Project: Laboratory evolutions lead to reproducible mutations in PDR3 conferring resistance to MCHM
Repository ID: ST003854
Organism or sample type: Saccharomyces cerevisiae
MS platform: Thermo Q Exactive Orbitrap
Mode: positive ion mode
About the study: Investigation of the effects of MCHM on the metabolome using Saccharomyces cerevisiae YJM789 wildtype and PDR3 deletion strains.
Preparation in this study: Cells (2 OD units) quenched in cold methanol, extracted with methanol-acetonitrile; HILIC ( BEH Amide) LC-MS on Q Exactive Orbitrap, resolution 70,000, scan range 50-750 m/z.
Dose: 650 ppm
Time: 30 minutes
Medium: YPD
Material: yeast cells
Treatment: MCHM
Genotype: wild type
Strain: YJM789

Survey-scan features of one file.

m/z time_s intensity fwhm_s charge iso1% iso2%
308.159 178 3.8e5 6 - - -
97.077 178 2.2e5 12 - - -
110.033 178 2.2e5 10 - - -
268.661 178 1.4e5 7 - - -
200.973 178 1.4e5 7 - - -
149.024 178 1.3e5 8 - - -
558.750 179 1.4e6 4 2 67 -
234.947 179 1.2e6 15 - - -
91.505 179 9.1e5 10 - - -
347.156 179 8.3e5 3 - - -
275.974 179 6.7e5 22 - - -
282.911 179 3.9e5 14 - - -
373.646 179 3.9e5 3 - - -
514.741 179 3.6e5 3 - - -
110.005 179 3.3e5 16 - - -
209.946 179 2.7e5 23 - - -
199.976 179 2.2e5 20 - - -
375.898 179 1.7e5 10 - - -
178.562 179 1.5e5 7 - - -
495.580 180 7.8e5 4 3 88 -
365.180 180 6.6e5 3 - - -
110.026 180 6.1e5 19 - - -
472.228 180 5.1e5 4 - - -
330.669 180 4.2e5 5 - - -
110.027 180 3.6e5 23 - - -
72.938 180 3.2e5 23 - - -
147.971 180 2.9e5 20 - - -
568.941 180 2.9e5 3 - - -
377.660 180 2.4e5 3 - - -
334.872 180 1.8e5 8 - - -
253.963 180 1.8e5 7 - - -
57.046 180 1.8e5 8 - - -
144.066 180 1.8e5 48 - - -
159.009 180 1.7e5 7 - - -
300.921 180 1.3e5 8 - - -
246.989 180 1.2e5 8 - - -
544.747 180 1.2e6 3 2 52 -
138.495 180 1.2e6 24 - - -
607.774 180 9.8e5 4 2 57 -
459.712 180 9.7e5 3 2 47 -
168.484 180 5.2e5 21 - - -
381.473 180 4.2e5 3 - - -
153.501 180 3.4e5 12 - - -
298.520 180 3.2e5 4 - - -
193.930 180 2.6e5 22 - - -
113.518 180 2.3e5 6 - - -
122.964 180 1.9e5 19 - - -
319.284 180 1.6e5 18 - - -
474.699 180 1.3e5 3 - - -
283.152 180 1.2e5 8 - - -
468.699 181 1.8e6 4 2 49 -
110.017 181 1.6e6 9 - - -
500.912 181 1.1e6 4 3 64 -
133.033 181 5.5e5 12 - - -
424.704 181 4.2e5 3 - - -
330.775 181 2.7e5 3 - - -
295.151 181 2.6e5 3 - - -
69.994 181 2.6e5 9 - - -
546.238 181 1.5e5 4 - - -
88.510 182 1.0e6 6 - - -
61.042 182 2.6e5 7 - - -
454.415 182 1.8e5 4 - - -
260.002 182 1.7e5 8 - - -
162.046 182 1.2e5 5 - - -
251.950 182 1.0e5 4 - - -
549.247 183 7.2e5 5 3 106 -
256.645 183 4.7e5 5 - - -
605.219 183 3.3e5 3 3 87 -
88.064 183 1.8e5 10 - - -
217.105 183 1.6e5 7 - - -
218.975 183 1.2e5 3 - - -
270.821 184 2.0e6 3 3 33 -
115.964 184 6.7e5 6 - - -
405.727 184 6.0e5 4 2 46 -
73.532 184 4.0e5 4 - - -
112.023 184 2.7e5 6 - - -
108.023 184 1.2e5 6 - - -
491.547 185 1.0e6 4 3 61 -
395.855 185 9.9e5 4 - - -
92.504 185 6.6e5 5 - - -
134.032 185 3.3e5 8 - - -
103.132 185 1.7e5 14 - - -
117.103 185 1.6e5 20 - - -
256.176 185 1.3e5 10 - - -
115.964 186 1.9e6 4 - - -
198.018 186 1.7e6 4 - - -
157.989 186 1.6e6 4 - - -
132.032 186 1.5e6 4 - - -
69.994 186 1.4e6 5 - - -
134.530 186 1.1e6 6 - - -
91.009 186 1.1e6 5 - - -
207.018 186 1.0e6 4 - - -
112.517 186 1.0e6 4 - - -
113.519 186 8.2e5 5 - - -
236.957 186 8.2e5 5 - - -
227.010 186 7.6e5 5 - - -
145.955 186 7.0e5 4 - - -
117.960 186 6.8e5 4 - - -
143.981 186 6.4e5 5 - - -
200.013 186 6.2e5 4 - - -
98.962 186 5.9e5 5 - - -
199.016 186 5.5e5 4 - - -
334.912 186 5.2e5 3 - - -
277.974 186 4.8e5 6 - - -
112.967 186 4.5e5 7 - - -
108.518 186 4.0e5 3 - - -
169.484 186 3.9e5 6 - - -
230.005 186 3.9e5 6 - - -
209.013 186 3.7e5 6 - - -
101.509 186 3.2e5 3 - - -
114.518 186 3.1e5 12 - - -
236.948 186 3.0e5 5 - - -
215.984 186 3.0e5 3 - - -
279.970 186 2.7e5 5 - - -
139.496 186 2.6e5 5 - - -
200.996 186 2.1e5 7 - - -
153.994 187 2.0e6 6 1 14 91
98.014 187 1.6e6 6 - - -
121.024 187 1.2e6 4 - - -
182.023 187 1.0e6 4 - - -
142.991 187 7.7e5 4 - - -
160.984 187 6.9e5 4 - - -
152.047 187 5.8e5 6 - - -
130.035 187 5.2e5 6 - - -
302.921 187 5.0e5 5 - - -
410.522 187 4.6e5 3 3 59 -
289.889 187 4.1e5 3 - - -
332.911 187 4.0e5 4 - - -
140.962 187 4.0e5 6 - - -
207.477 187 3.9e5 5 - - -
187.981 187 3.9e5 6 - - -
70.992 187 3.9e5 6 - - -
120.524 187 3.7e5 4 - - -
306.892 187 3.6e5 5 - - -
184.018 187 3.5e5 6 - - -
501.912 187 3.4e5 6 - - -
74.531 187 3.4e5 3 - - -
238.953 187 3.2e5 6 - - -
195.020 187 3.0e5 6 - - -
278.897 187 2.9e5 5 - - -
98.516 187 2.5e5 11 - - -
262.153 187 2.5e5 4 - - -
171.978 187 2.4e5 4 - - -
314.944 187 2.4e5 3 - - -
173.996 187 2.0e5 15 - - -
234.178 187 1.8e5 18 - - -
332.331 187 1.6e5 12 - - -
138.995 188 2.0e6 22 - - -
110.017 188 1.6e6 6 - - -
89.009 188 1.5e6 7 - - -
123.049 188 1.3e6 20 - - -
287.889 188 1.0e6 6 - - -
111.024 188 1.0e6 10 - - -
257.465 188 7.0e5 5 - - -
243.018 188 6.8e5 22 - - -
129.959 188 6.6e5 22 - - -
327.919 188 5.7e5 4 - - -
118.526 188 5.3e5 24 - - -
170.985 188 5.1e5 8 - - -
160.965 188 4.5e5 22 - - -
175.492 188 4.0e5 9 - - -
223.015 188 3.9e5 5 - - -
247.943 188 3.9e5 6 - - -
119.025 188 3.6e5 8 - - -
276.897 188 3.3e5 8 - - -
299.913 188 3.3e5 22 - - -
197.013 188 3.3e5 21 - - -
128.951 188 2.8e5 26 - - -
326.920 188 2.7e5 10 - - -
268.175 188 1.7e5 14 - - -
239.149 188 1.7e5 16 - - -
249.458 188 1.7e5 6 - - -
296.966 188 1.9e6 4 1 20 20
94.544 188 1.7e6 5 - - -
110.009 188 1.4e6 3 - - -
108.016 188 1.3e6 23 - - -
115.061 188 1.2e6 4 - - -
169.046 188 8.7e5 4 - - -
255.939 188 6.7e5 4 - - -
104.049 188 6.2e5 4 - - -
172.957 188 6.2e5 25 - - -
74.034 188 5.2e5 6 - - -
304.892 188 5.1e5 22 - - -
213.983 188 5.0e5 9 - - -
117.028 188 4.4e5 8 - - -
222.017 188 3.8e5 6 - - -
315.972 188 3.8e5 5 - - -
234.132 188 3.6e5 22 - - -
272.942 188 3.5e5 4 - - -
264.967 188 3.5e5 26 - - -
131.975 188 3.2e5 10 - - -
199.996 188 3.0e5 13 - - -
174.954 188 2.3e5 19 - - -
156.976 188 2.3e5 6 - - -
97.040 188 1.9e5 8 - - -
134.081 188 1.8e5 13 - - -
210.933 188 1.7e5 17 - - -
300.962 188 1.4e5 3 - - -
115.558 189 1.4e6 5 - - -
124.042 189 1.4e6 5 - - -
95.546 189 1.4e6 4 - - -
141.051 189 1.3e6 5 - - -
74.033 189 1.2e6 4 - - -
74.531 189 1.2e6 4 - - -
103.051 189 1.0e6 4 - - -
186.957 189 1.0e6 67 - - -
82.014 189 9.5e5 4 - - -
104.547 189 8.9e5 5 - - -
115.059 189 8.7e5 5 - - -
53.019 189 8.2e5 4 - - -
165.068 189 7.7e5 4 - - -
147.072 189 6.6e5 4 - - -
83.537 189 6.6e5 5 - - -
122.521 189 6.3e5 6 - - -
92.041 189 5.1e5 5 - - -
110.038 189 4.4e5 22 - - -
203.007 189 4.2e5 5 - - -
91.543 189 3.9e5 4 - - -
244.024 189 3.7e5 5 - - -
211.068 189 3.6e5 5 - - -
172.039 189 3.4e5 4 - - -
183.982 189 3.1e5 25 - - -
137.526 189 3.0e5 6 - - -
165.062 189 2.1e5 3 - - -
380.337 189 1.9e5 28 - - -
200.974 189 1.8e5 5 - - -
110.017 190 1.3e6 8 - - -
110.017 190 1.0e6 4 - - -
99.010 190 7.3e5 24 - - -
83.059 190 6.9e5 21 - - -
415.854 190 6.8e5 3 - - -
197.993 190 6.4e5 61 - - -
555.595 190 5.5e5 5 3 83 -
157.006 190 3.9e5 10 - - -
232.173 190 2.7e5 3 - - -
96.961 190 2.7e5 22 - - -
196.994 190 2.5e5 33 - - -
130.522 191 1.3e6 13 - - -
119.014 191 3.7e5 19 - - -
237.020 191 3.6e5 17 - - -
159.969 191 3.3e5 10 - - -
549.246 191 2.4e5 4 - - -
364.342 191 2.2e5 18 - - -
167.982 191 1.8e5 17 - - -
414.214 191 1.4e5 5 - - -
264.151 192 1.9e6 4 2 23 -
104.508 192 1.3e6 4 - - -
94.503 192 8.4e5 5 - - -
162.985 192 6.9e5 5 - - -
95.502 192 5.0e5 4 - - -
114.519 192 4.7e5 6 - - -
190.112 192 4.7e5 3 - - -
336.910 192 4.4e5 5 - - -
151.950 192 3.9e5 5 - - -
393.913 192 3.5e5 3 - - -
115.516 192 3.1e5 3 - - -
153.949 192 2.9e5 3 - - -
524.882 192 2.9e5 4 - - -
166.981 192 2.0e5 6 - - -
103.011 192 2.0e5 4 - - -
156.593 192 2.0e6 5 2 12 -
103.508 192 1.6e6 5 - - -
93.505 192 1.2e6 4 - - -
149.953 192 7.4e5 4 - - -
209.986 192 3.6e5 3 - - -
211.004 192 1.4e5 6 - - -
143.091 193 4.3e5 5 - - -
192.124 193 3.6e5 6 - - -
189.980 193 2.9e5 18 - - -
108.023 193 2.8e5 5 - - -
320.938 193 2.3e5 5 - - -
317.507 193 1.6e5 5 - - -
199.132 194 8.3e5 5 - - -
208.653 194 6.7e5 5 - - -
194.650 194 4.9e5 7 - - -
280.812 194 4.8e5 6 - - -
213.135 194 2.9e5 6 - - -
223.161 194 2.6e5 5 - - -
252.163 194 2.0e5 4 - - -
257.179 194 2.0e5 4 - - -
132.551 194 1.5e5 4 - - -
82.023 195 1.9e6 3 - - -
430.684 195 7.9e5 3 - - -
573.576 195 6.8e5 3 - - -
83.518 195 6.2e5 3 - - -
198.491 195 3.1e5 17 - - -
154.967 195 2.6e5 15 - - -
184.486 195 2.5e5 16 - - -
191.978 195 1.5e5 3 - - -
271.917 196 1.5e6 9 - - -
163.491 196 1.2e6 8 - - -
154.486 196 9.3e5 7 - - -
430.433 196 8.7e5 4 - - -
169.991 196 8.5e5 8 - - -
240.162 196 6.5e5 10 - - -
103.533 196 5.8e5 8 - - -
100.033 196 5.7e5 6 - - -
82.020 196 5.3e5 9 - - -
167.506 196 4.2e5 8 - - -
103.035 196 4.1e5 7 - - -
259.171 196 3.8e5 9 - - -
211.479 196 3.7e5 4 - - -
348.933 196 3.4e5 8 - - -
200.985 196 3.4e5 18 - - -
279.165 196 3.2e5 6 - - -
212.033 196 2.9e5 9 - - -
146.519 196 2.9e5 9 - - -
106.992 196 2.9e5 9 - - -
124.045 196 2.9e5 7 - - -
181.040 196 2.8e5 10 - - -
100.531 196 2.7e5 8 - - -
91.525 196 2.4e5 6 - - -
177.977 196 2.3e5 13 - - -
148.019 196 2.2e5 43 - - -
83.065 196 2.1e5 8 - - -
310.948 196 2.0e5 5 - - -
83.072 196 2.0e5 6 - - -
103.956 196 2.0e5 9 - - -
105.021 196 1.8e5 10 - - -
178.991 196 1.8e5 26 - - -
130.102 196 1.5e5 6 - - -
91.028 196 1.8e6 8 - - -
171.006 196 1.8e6 7 - - -
120.542 196 1.7e6 7 - - -
146.500 196 1.3e6 6 - - -
145.515 196 1.3e6 18 - - -
84.960 196 1.2e6 8 - - -
227.045 196 1.1e6 10 - - -
143.061 196 1.1e6 7 - - -
260.002 196 1.1e6 41 - - -
143.997 196 1.0e6 8 - - -
190.505 196 1.0e6 8 - - -
83.518 196 9.9e5 6 - - -
121.040 196 9.5e5 8 - - -
106.029 196 8.5e5 10 - - -
288.919 196 8.1e5 9 - - -
167.515 196 8.1e5 5 - - -
123.546 196 8.0e5 9 - - -
143.011 196 7.9e5 9 - - -
157.029 196 7.9e5 8 - - -
113.534 196 7.6e5 8 - - -
260.925 196 7.3e5 10 - - -
192.999 196 6.9e5 7 - - -
151.023 196 6.3e5 21 - - -
168.011 196 6.3e5 7 - - -
92.523 196 6.3e5 8 - - -
132.552 196 6.2e5 6 - - -
273.955 196 4.9e5 6 - - -
56.966 196 4.7e5 10 - - -
176.516 196 4.7e5 6 - - -
109.035 196 4.6e5 9 - - -
225.030 196 4.5e5 6 - - -
184.003 196 4.4e5 10 - - -
234.970 196 4.3e5 5 - - -
385.902 196 4.3e5 6 - - -
231.971 196 4.2e5 7 - - -
109.042 196 4.2e5 5 - - -
125.046 196 4.1e5 6 - - -
181.491 196 4.0e5 6 - - -
173.117 196 3.6e5 7 - - -
113.538 196 3.6e5 5 - - -
246.659 196 3.5e5 8 - - -
187.526 196 3.5e5 6 - - -
70.511 196 3.5e5 11 - - -
177.958 196 3.0e5 10 - - -
61.510 196 3.0e5 6 - - -
115.035 196 2.9e5 8 - - -
109.532 196 2.9e5 8 - - -
82.519 196 2.9e5 6 - - -
272.998 196 2.8e5 9 - - -
199.510 196 2.8e5 6 - - -
112.536 196 2.7e5 8 - - -
80.989 196 2.7e5 6 - - -
490.579 196 2.6e5 7 3 74 -
315.977 196 2.6e5 5 - - -
105.493 196 2.6e5 8 - - -
193.491 196 2.5e5 4 - - -
165.008 196 2.5e5 3 - - -
131.553 196 2.5e5 6 - - -
205.515 196 2.4e5 10 - - -
236.986 196 2.0e5 24 - - -
401.874 196 1.9e5 8 - - -
151.039 196 1.8e5 11 - - -
129.555 196 1.8e5 10 - - -
316.914 196 1.6e5 12 - - -
218.975 197 8.3e5 39 - - -
226.146 197 6.6e5 8 - - -
79.019 197 6.5e5 10 - - -
178.997 197 6.3e5 6 - - -
144.992 197 6.2e5 12 - - -
154.005 197 5.4e5 9 - - -
177.091 197 5.2e5 11 - - -
118.047 197 4.8e5 7 - - -
336.155 197 4.5e5 4 - - -
120.045 197 4.5e5 5 - - -
384.537 197 3.8e5 6 - - -
214.918 197 3.7e5 5 - - -
116.002 197 3.4e5 7 - - -
159.024 197 2.8e5 15 - - -
123.548 197 2.5e5 9 - - -
